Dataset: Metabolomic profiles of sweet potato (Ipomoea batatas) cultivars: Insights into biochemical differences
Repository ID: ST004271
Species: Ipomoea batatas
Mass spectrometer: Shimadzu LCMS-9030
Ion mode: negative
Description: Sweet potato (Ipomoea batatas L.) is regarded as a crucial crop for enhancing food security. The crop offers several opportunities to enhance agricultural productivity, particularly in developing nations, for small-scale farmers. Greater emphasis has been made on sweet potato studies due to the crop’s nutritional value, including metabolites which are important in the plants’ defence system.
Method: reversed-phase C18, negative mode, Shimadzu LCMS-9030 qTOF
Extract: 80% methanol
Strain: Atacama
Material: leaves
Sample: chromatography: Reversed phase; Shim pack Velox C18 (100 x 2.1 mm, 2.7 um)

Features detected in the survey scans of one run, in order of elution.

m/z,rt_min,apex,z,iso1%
445.187,7.35,1.7e3,-,-
422.052,7.35,1.5e3,-,-
556.132,7.35,1.2e3,-,-
505.162,7.35,1.1e3,-,-
394.124,7.35,1.0e3,-,-
422.823,7.35,1.0e3,-,-
422.511,7.35,1.0e3,-,-
584.077,7.36,3.7e3,-,-
551.217,7.36,1.8e3,-,-
586.074,7.36,1.3e3,-,-
517.246,7.36,2.2e3,-,-
422.733,7.36,1.8e3,3,51
422.681,7.36,1.7e3,-,-
422.589,7.36,1.6e3,2,57
601.187,7.36,1.3e3,-,-
942.587,7.36,1.0e3,-,-
959.468,7.36,2.3e3,1,47
421.882,7.36,1.7e3,-,-
422.659,7.36,1.6e3,-,-
447.466,7.36,1.5e3,-,-
503.220,7.37,2.2e3,-,-
421.857,7.37,1.9e3,-,-
406.146,7.37,1.9e3,-,-
448.316,7.37,1.6e3,-,-
422.761,7.37,1.3e3,3,71
491.230,7.37,1.2e3,-,-
562.165,7.37,3.1e3,-,-
436.256,7.37,2.8e3,-,-
421.640,7.37,1.7e3,-,-
421.540,7.37,1.6e3,-,-
422.536,7.37,1.5e3,-,-
421.625,7.37,1.2e3,-,-
423.464,7.37,1.1e3,-,-
422.954,7.37,1.1e3,-,-
548.100,7.38,2.0e3,-,-
422.609,7.38,1.8e3,-,-
421.501,7.38,1.3e3,-,-
422.987,7.38,1.1e3,-,-
421.566,7.38,1.8e3,-,-
593.181,7.38,1.4e3,-,-
422.001,7.38,1.3e3,-,-
423.020,7.38,1.2e3,2,64
546.102,7.38,2.4e3,-,-
421.976,7.38,1.5e3,-,-
421.672,7.39,2.4e3,2,45
422.563,7.39,1.7e3,-,-
651.216,7.39,1.6e3,-,-
585.080,7.39,1.2e3,-,-
461.269,7.39,2.8e3,-,-
422.147,7.39,1.6e3,3,71
557.212,7.39,3.6e3,-,-
589.151,7.39,2.4e3,1,35
421.955,7.39,1.7e3,-,-
422.705,7.39,1.7e3,-,-
422.794,7.40,1.6e3,-,-
481.194,7.40,1.0e3,-,-
520.218,7.41,1.6e3,-,-
516.126,7.41,9.6e2,-,-
575.171,7.41,1.4e3,-,-
933.458,7.41,1.1e3,-,-
479.196,7.42,2.7e3,-,-
421.747,7.42,1.8e3,-,-
561.155,7.42,1.3e3,-,-
421.881,7.42,1.3e3,-,-
558.215,7.42,1.2e3,-,-
923.415,7.42,9.8e2,-,-
541.195,7.43,2.6e3,-,-
421.822,7.43,1.8e3,-,-
447.621,7.43,1.3e3,3,116
822.539,7.43,1.5e3,-,-
625.200,7.43,1.2e3,-,-
855.501,7.44,1.2e3,-,-
727.415,7.44,1.8e3,1,37
421.749,7.45,1.3e3,-,-
605.243,7.45,3.3e3,1,47
447.762,7.45,1.2e3,-,-
813.499,7.45,1.0e3,-,-
447.884,7.46,1.2e3,-,-
448.403,7.46,1.1e3,-,-
525.201,7.46,1.7e3,-,-
873.449,7.46,1.0e3,-,-
566.348,7.47,2.3e3,-,-
421.699,7.47,1.7e3,-,-
447.591,7.47,1.4e3,-,-
447.611,7.47,1.0e3,-,-
421.835,7.47,1.5e3,-,-
423.840,7.48,1.1e3,-,-
593.175,7.48,1.1e3,-,-
424.869,7.48,9.8e2,-,-
423.865,7.48,1.6e3,-,-
423.739,7.48,1.2e3,-,-
935.468,7.48,1.1e3,-,-
899.389,7.48,1.0e3,-,-
653.303,7.48,2.9e3,1,42
421.734,7.48,1.4e3,-,-
425.621,7.48,9.9e2,-,-
872.513,7.49,2.7e3,-,-
423.546,7.49,1.1e3,-,-
426.261,7.50,3.3e3,-,-
424.505,7.50,1.2e3,-,-
424.530,7.50,1.0e3,-,-
424.725,7.50,1.7e3,-,-
493.246,7.50,1.6e3,-,-
424.677,7.50,1.5e3,-,-
577.187,7.50,1.5e3,-,-
586.091,7.50,1.4e3,-,-
584.093,7.50,1.3e3,-,-
422.091,7.50,1.1e3,-,-
425.069,7.50,9.9e2,-,-
425.141,7.50,9.8e2,-,-
565.183,7.50,1.3e3,-,-
424.554,7.50,1.3e3,-,-
423.809,7.50,1.2e3,-,-
256.237,7.50,1.2e3,-,-
848.516,7.51,3.6e3,-,-
256.175,7.51,2.1e3,-,-
568.176,7.51,2.1e3,-,-
542.152,7.51,2.0e3,-,-
421.382,7.51,2.0e3,-,-
424.582,7.51,1.7e3,-,-
424.627,7.51,1.6e3,-,-
424.019,7.51,1.2e3,-,-
424.843,7.51,9.6e2,-,-
423.737,7.51,2.4e3,-,-
591.162,7.51,1.7e3,-,-
424.700,7.51,1.6e3,3,69
424.813,7.51,1.4e3,-,-
424.781,7.51,1.3e3,3,75
483.209,7.51,1.3e3,-,-
593.166,7.51,9.9e2,-,-
564.179,7.51,2.9e3,-,-
424.752,7.51,1.8e3,-,-
481.211,7.52,3.3e3,-,-
563.170,7.52,2.4e3,-,-
424.652,7.52,2.1e3,-,-
423.834,7.52,1.9e3,3,56
424.608,7.52,1.5e3,3,53
549.195,7.52,1.5e3,-,-
425.092,7.52,1.0e3,-,-
505.234,7.52,2.2e3,-,-
937.484,7.52,1.4e3,-,-
425.593,7.52,1.2e3,3,40
849.520,7.52,1.2e3,-,-
424.215,7.52,1.2e3,-,-
421.692,7.52,1.0e3,-,-
525.180,7.52,3.2e3,-,-
423.687,7.52,2.1e3,2,48
571.184,7.52,1.6e3,-,-
425.007,7.52,1.1e3,-,-
543.211,7.53,3.4e3,-,-
424.479,7.53,1.8e3,-,-
423.763,7.53,1.6e3,-,-
837.453,7.53,1.3e3,-,-
558.147,7.53,1.0e3,-,-
423.541,7.53,1.7e3,3,89
423.582,7.53,1.6e3,3,92
522.233,7.53,1.5e3,-,-
548.117,7.53,1.3e3,-,-
424.194,7.53,1.2e3,-,-
424.973,7.53,1.1e3,-,-
424.138,7.54,1.3e3,-,-
423.657,7.54,1.2e3,-,-
421.417,7.54,1.0e3,-,-
473.269,7.55,3.8e3,-,-
527.217,7.55,2.1e3,-,-
827.423,7.55,1.3e3,1,40
527.303,7.55,1.7e3,-,-
354.253,7.55,2.0e3,-,-
423.609,7.55,1.6e3,-,-
424.382,7.55,9.6e2,-,-
423.637,7.56,1.7e3,-,-
423.555,7.56,1.1e3,-,-
474.272,7.56,1.0e3,-,-
367.265,7.56,2.5e3,-,-
423.871,7.56,1.3e3,-,-
423.831,7.56,1.2e3,-,-
938.480,7.56,1.0e3,-,-
421.661,7.56,9.6e2,-,-
509.289,7.57,1.3e3,-,-
425.540,7.57,1.0e3,-,-
611.199,7.58,1.3e3,-,-
559.314,7.58,1.0e3,-,-
424.408,7.58,1.0e3,-,-
513.321,7.59,1.1e3,-,-
423.042,7.59,1.0e3,-,-
408.162,7.59,2.3e3,-,-
423.738,7.59,1.8e3,-,-
560.232,7.60,1.4e3,-,-
423.608,7.60,1.4e3,-,-
973.479,7.60,1.6e3,-,-
642.398,7.61,3.8e3,1,50
627.216,7.61,2.1e3,-,-
321.212,7.61,1.4e3,-,-
396.892,7.61,1.2e3,-,-
466.168,7.62,3.2e3,-,-
583.317,7.62,2.2e3,-,-
423.885,7.62,1.4e3,-,-
983.511,7.62,1.2e3,1,68
423.715,7.62,1.1e3,-,-
423.825,7.63,1.3e3,-,-
